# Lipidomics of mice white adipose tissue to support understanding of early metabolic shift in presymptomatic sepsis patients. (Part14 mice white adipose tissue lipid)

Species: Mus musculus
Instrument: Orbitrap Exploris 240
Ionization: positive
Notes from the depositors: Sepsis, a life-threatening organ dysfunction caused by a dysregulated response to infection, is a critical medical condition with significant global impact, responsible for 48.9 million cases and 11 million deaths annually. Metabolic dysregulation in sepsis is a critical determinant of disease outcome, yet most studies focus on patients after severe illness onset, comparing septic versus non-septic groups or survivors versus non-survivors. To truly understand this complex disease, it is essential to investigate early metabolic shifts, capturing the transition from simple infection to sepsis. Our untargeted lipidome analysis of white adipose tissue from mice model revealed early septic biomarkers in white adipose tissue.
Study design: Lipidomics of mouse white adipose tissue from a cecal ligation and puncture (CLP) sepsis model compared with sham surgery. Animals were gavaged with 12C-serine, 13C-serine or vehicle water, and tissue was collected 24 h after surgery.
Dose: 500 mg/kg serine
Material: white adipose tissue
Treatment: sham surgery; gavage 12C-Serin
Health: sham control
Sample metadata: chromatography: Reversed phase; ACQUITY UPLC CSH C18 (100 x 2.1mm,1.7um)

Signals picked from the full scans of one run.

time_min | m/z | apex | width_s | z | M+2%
10.70 | 537.535 | 3.8e5 | 12 | 1 | -
10.70 | 684.203 | 1.8e5 | 13 | - | -
10.71 | 610.625 | 2.9e5 | 10 | - | -
10.77 | 1012.263 | 3.5e5 | 9 | 1 | 96
10.77 | 674.536 | 2.4e5 | 10 | - | -
10.80 | 1040.304 | 2.6e5 | 9 | - | -
10.80 | 949.200 | 1.5e5 | 7 | - | -
10.81 | 1041.305 | 2.8e5 | 12 | - | -
10.81 | 1043.295 | 1.8e5 | 9 | - | -
10.91 | 630.457 | 2.7e5 | 11 | - | -
10.92 | 614.484 | 7.0e5 | 13 | - | -
10.94 | 634.485 | 7.5e5 | 8 | - | -
10.94 | 629.454 | 7.1e5 | 12 | - | -
10.94 | 1106.170 | 2.2e5 | 12 | - | -
10.94 | 701.527 | 2.0e5 | 10 | - | -
10.94 | 697.456 | 2.0e5 | 8 | - | -
10.94 | 912.217 | 1.9e5 | 10 | - | -
10.94 | 565.354 | 1.8e5 | 10 | - | -
10.95 | 337.274 | 1.8e6 | 8 | - | -
10.95 | 613.481 | 1.3e6 | 10 | - | -
10.95 | 660.556 | 1.1e6 | 9 | - | -
10.95 | 648.556 | 8.0e5 | 10 | 1 | -
10.95 | 1229.988 | 4.3e5 | 7 | 1 | 62
10.95 | 716.434 | 3.2e5 | 12 | 1 | -
10.95 | 591.499 | 3.1e5 | 7 | 1 | -
10.95 | 670.241 | 2.0e5 | 19 | - | -
10.95 | 818.196 | 1.8e5 | 9 | - | -
10.95 | 710.395 | 1.7e5 | 13 | - | -
10.95 | 615.486 | 1.6e5 | 11 | - | -
10.95 | 776.233 | 1.5e5 | 12 | - | -
10.96 | 769.454 | 4.5e5 | 10 | 1 | -
10.96 | 706.579 | 3.3e5 | 10 | 1 | -
10.96 | 1040.325 | 2.8e5 | 8 | 1 | -
10.96 | 236.168 | 2.5e5 | 10 | - | -
10.96 | 227.451 | 1.8e5 | 7 | - | -
10.97 | 599.503 | 1.7e6 | 9 | 1 | 11
10.97 | 862.251 | 5.1e5 | 10 | 1 | 47
10.97 | 707.484 | 3.1e5 | 9 | - | -
10.97 | 910.218 | 2.7e5 | 7 | 1 | -
10.97 | 1104.171 | 2.3e5 | 10 | - | -
10.97 | 767.539 | 2.2e5 | 7 | - | -
10.97 | 736.499 | 2.2e5 | 5 | - | -
10.97 | 1296.986 | 2.0e5 | 7 | - | -
10.97 | 641.469 | 1.9e5 | 8 | - | -
10.97 | 1301.942 | 1.9e5 | 10 | 1 | -
10.97 | 564.359 | 1.5e5 | 7 | - | -
10.98 | 837.218 | 1.2e6 | 10 | 1 | -
10.98 | 203.086 | 5.7e5 | 8 | - | -
10.98 | 338.277 | 5.6e5 | 7 | - | -
10.98 | 720.591 | 5.4e5 | 12 | 1 | -
10.98 | 678.549 | 5.4e5 | 9 | 1 | -
10.98 | 299.062 | 2.1e5 | 7 | - | -
10.98 | 699.479 | 1.9e5 | 9 | - | -
10.98 | 350.254 | 1.8e5 | 9 | - | -
10.98 | 706.495 | 1.7e5 | 7 | - | -
10.98 | 1107.168 | 1.7e5 | 13 | - | -
10.98 | 1161.232 | 1.6e5 | 7 | - | -
10.98 | 819.192 | 1.6e5 | 10 | - | -
10.99 | 701.466 | 1.0e6 | 10 | 1 | 15
10.99 | 675.567 | 2.9e5 | 8 | - | -
10.99 | 817.194 | 2.3e5 | 12 | - | -
10.99 | 1104.263 | 2.2e5 | 26 | - | -
10.99 | 587.366 | 1.9e5 | 6 | - | -
10.99 | 736.586 | 1.8e5 | 9 | - | -
10.99 | 227.176 | 1.7e5 | 14 | - | -
11.01 | 661.556 | 6.5e5 | 10 | - | -
11.01 | 619.520 | 4.5e5 | 9 | - | -
11.01 | 766.536 | 3.3e5 | 11 | - | -
11.01 | 683.502 | 2.9e5 | 9 | - | -
11.01 | 831.425 | 2.3e5 | 7 | - | -
11.01 | 1075.232 | 2.3e5 | 9 | - | -
11.01 | 371.241 | 2.3e5 | 13 | - | -
11.01 | 228.105 | 2.1e5 | 150 | - | -
11.01 | 225.132 | 1.6e5 | 7 | - | -
11.02 | 1100.266 | 6.3e5 | 25 | - | -
11.02 | 1105.172 | 2.5e5 | 11 | - | -
11.02 | 1058.352 | 2.3e5 | 3 | - | -
11.02 | 837.442 | 2.2e5 | 9 | - | -
11.02 | 730.484 | 2.1e5 | 9 | - | -
11.02 | 1162.233 | 1.9e5 | 5 | - | -
11.02 | 818.276 | 1.9e5 | 9 | - | -
11.02 | 354.285 | 1.7e5 | 83 | - | -
11.02 | 685.490 | 1.6e5 | 9 | - | -
11.03 | 812.616 | 1.3e6 | 12 | 1 | 14
11.03 | 752.560 | 4.6e5 | 14 | 1 | -
11.03 | 774.601 | 2.6e5 | 12 | 1 | -
11.03 | 554.176 | 2.5e5 | 56 | - | -
11.04 | 1047.202 | 9.8e5 | 27 | - | -
11.04 | 880.245 | 2.6e5 | 9 | - | -
11.04 | 851.252 | 2.0e5 | 39 | - | -
11.07 | 878.245 | 4.1e5 | 9 | 1 | -
11.09 | 701.408 | 1.5e5 | 16 | - | -
11.11 | 776.559 | 3.5e5 | 12 | 1 | -
11.16 | 670.188 | 8.4e5 | 9 | 1 | 54
11.16 | 770.569 | 1.8e5 | 12 | 1 | -
11.17 | 774.253 | 5.8e5 | 9 | 1 | 51
11.22 | 968.206 | 5.0e5 | 11 | 1 | 81
11.23 | 1044.203 | 1.6e6 | 27 | 1 | 102
11.23 | 1048.201 | 6.3e5 | 28 | - | -
11.26 | 1101.266 | 6.0e5 | 24 | 1 | -
11.26 | 1072.234 | 3.9e5 | 19 | 1 | 81
11.26 | 1049.203 | 2.7e5 | 27 | - | -
11.29 | 746.606 | 1.8e5 | 23 | 1 | -
11.34 | 800.617 | 3.8e5 | 15 | 1 | 15
11.35 | 379.014 | 1.8e5 | 3 | - | -
11.44 | 862.251 | 6.8e5 | 10 | 1 | 74
11.46 | 710.572 | 1.6e5 | 9 | 1 | -
11.48 | 712.289 | 1.0e6 | 10 | 1 | 44
11.48 | 855.150 | 4.8e5 | 10 | 1 | 69
11.48 | 817.193 | 3.6e5 | 11 | 1 | 64
11.48 | 865.250 | 2.4e5 | 10 | 1 | -
11.52 | 666.465 | 2.3e5 | 19 | - | -
11.52 | 684.557 | 1.9e5 | 11 | 1 | -
11.55 | 596.525 | 4.3e5 | 9 | 1 | 9
11.56 | 601.480 | 2.2e5 | 11 | - | -
11.56 | 1058.256 | 1.7e5 | 12 | - | -
11.57 | 1059.257 | 2.1e5 | 11 | 1 | 53
11.64 | 984.236 | 5.0e5 | 13 | - | -
11.64 | 985.237 | 5.0e5 | 13 | 1 | 56
11.64 | 679.470 | 2.3e5 | 10 | - | -
11.66 | 658.541 | 7.4e5 | 11 | 1 | -
11.66 | 663.496 | 3.4e5 | 11 | 1 | -
11.70 | 774.253 | 4.7e5 | 21 | 1 | 55
11.71 | 686.573 | 2.0e5 | 9 | 1 | -
11.73 | 1103.265 | 2.3e5 | 18 | - | -
11.75 | 665.511 | 3.3e5 | 11 | 1 | -
11.76 | 1100.266 | 3.9e5 | 17 | 1 | 98
11.77 | 660.556 | 8.7e5 | 11 | 1 | 12
11.80 | 702.543 | 6.5e5 | 13 | 1 | 10
11.80 | 1072.234 | 2.9e5 | 17 | - | -
11.80 | 1074.233 | 2.6e5 | 15 | 1 | -
11.80 | 688.588 | 2.4e5 | 10 | 1 | -
11.81 | 800.617 | 7.9e5 | 15 | 1 | 15
11.82 | 1045.204 | 1.1e6 | 17 | 1 | -
11.84 | 1073.235 | 2.6e5 | 17 | - | -
11.85 | 1044.204 | 1.2e6 | 17 | - | -
11.85 | 1047.202 | 7.1e5 | 17 | 1 | 26
11.88 | 622.541 | 5.4e5 | 13 | - | -
11.88 | 627.496 | 2.2e5 | 12 | 1 | 15
11.93 | 623.544 | 2.4e5 | 12 | 1 | -
11.95 | 684.557 | 4.5e5 | 13 | 1 | -
11.95 | 689.513 | 1.7e5 | 14 | 1 | -
11.95 | 624.520 | 1.5e5 | 11 | - | -
12.02 | 752.559 | 6.4e5 | 13 | 1 | 12
12.04 | 790.268 | 2.0e5 | 10 | 1 | 21
12.05 | 960.750 | 2.6e5 | 13 | 1 | -
12.07 | 788.269 | 3.3e5 | 11 | 1 | -
12.11 | 759.638 | 9.9e5 | 14 | 1 | 13
12.13 | 989.240 | 2.8e5 | 13 | - | -
12.14 | 1027.282 | 2.5e5 | 11 | 1 | 50
12.15 | 1012.268 | 8.7e5 | 9 | 1 | 80
12.16 | 1040.298 | 3.8e5 | 11 | 1 | 90
12.16 | 1026.281 | 2.4e5 | 12 | - | -
12.16 | 785.653 | 1.7e5 | 14 | - | -
12.17 | 1005.167 | 2.8e5 | 11 | 1 | 93
12.21 | 908.239 | 8.5e5 | 12 | - | -
12.22 | 909.239 | 8.1e5 | 11 | 1 | 54
12.22 | 1073.235 | 2.0e5 | 15 | - | -
12.23 | 912.237 | 2.3e5 | 11 | - | -
12.24 | 763.604 | 3.4e5 | 15 | - | -
12.24 | 1104.263 | 2.2e5 | 13 | 1 | 23
12.26 | 1044.204 | 1.4e6 | 12 | 1 | 90
12.26 | 1072.234 | 2.0e5 | 14 | - | -
12.26 | 1074.234 | 1.9e5 | 14 | 1 | 37
12.27 | 762.601 | 7.6e5 | 15 | - | -
12.28 | 1100.266 | 6.0e5 | 11 | 1 | 91
12.30 | 740.265 | 5.2e5 | 11 | 1 | 60
12.33 | 1134.254 | 3.0e5 | 12 | 1 | 104
12.34 | 610.220 | 5.9e5 | 12 | 1 | 41
12.35 | 706.598 | 2.9e5 | 11 | 1 | -
12.35 | 678.567 | 2.6e5 | 8 | 1 | -
12.35 | 689.200 | 2.5e5 | 11 | - | -
12.35 | 655.492 | 1.9e5 | 11 | - | -
12.36 | 1190.315 | 1.7e5 | 12 | 1 | 106
12.37 | 650.536 | 5.9e5 | 10 | 1 | 11
12.37 | 671.465 | 1.8e5 | 10 | 1 | -
12.39 | 834.260 | 1.6e5 | 15 | - | -
12.52 | 612.557 | 3.6e5 | 7 | 1 | -
12.53 | 670.265 | 3.0e5 | 10 | 1 | -
12.53 | 543.340 | 1.7e5 | 7 | - | -
12.54 | 626.572 | 1.6e5 | 9 | 1 | -
12.54 | 549.488 | 1.5e5 | 13 | 1 | -
12.55 | 584.525 | 1.1e6 | 11 | 1 | -
12.55 | 589.480 | 9.4e5 | 11 | 1 | 12
12.55 | 605.454 | 5.0e5 | 11 | 1 | 20
12.55 | 728.559 | 2.8e5 | 12 | - | -
12.55 | 938.283 | 2.1e5 | 11 | 1 | 90
12.56 | 668.263 | 6.9e5 | 10 | 1 | -
12.57 | 777.234 | 1.7e5 | 11 | - | -
12.58 | 355.070 | 2.7e5 | 11 | - | -
12.58 | 1048.200 | 2.3e5 | 10 | - | -
12.58 | 894.206 | 1.5e5 | 8 | - | -
12.59 | 920.330 | 1.7e6 | 9 | 1 | 75
12.59 | 811.669 | 7.9e5 | 12 | 1 | 14
12.59 | 634.541 | 6.0e5 | 10 | 1 | 17
12.59 | 934.339 | 4.5e5 | 8 | 1 | 57
12.59 | 1100.265 | 4.2e5 | 11 | 1 | 86
12.59 | 919.310 | 2.4e5 | 10 | - | -
12.59 | 893.415 | 2.3e5 | 10 | 1 | -
12.59 | 1073.235 | 2.0e5 | 7 | 1 | 64
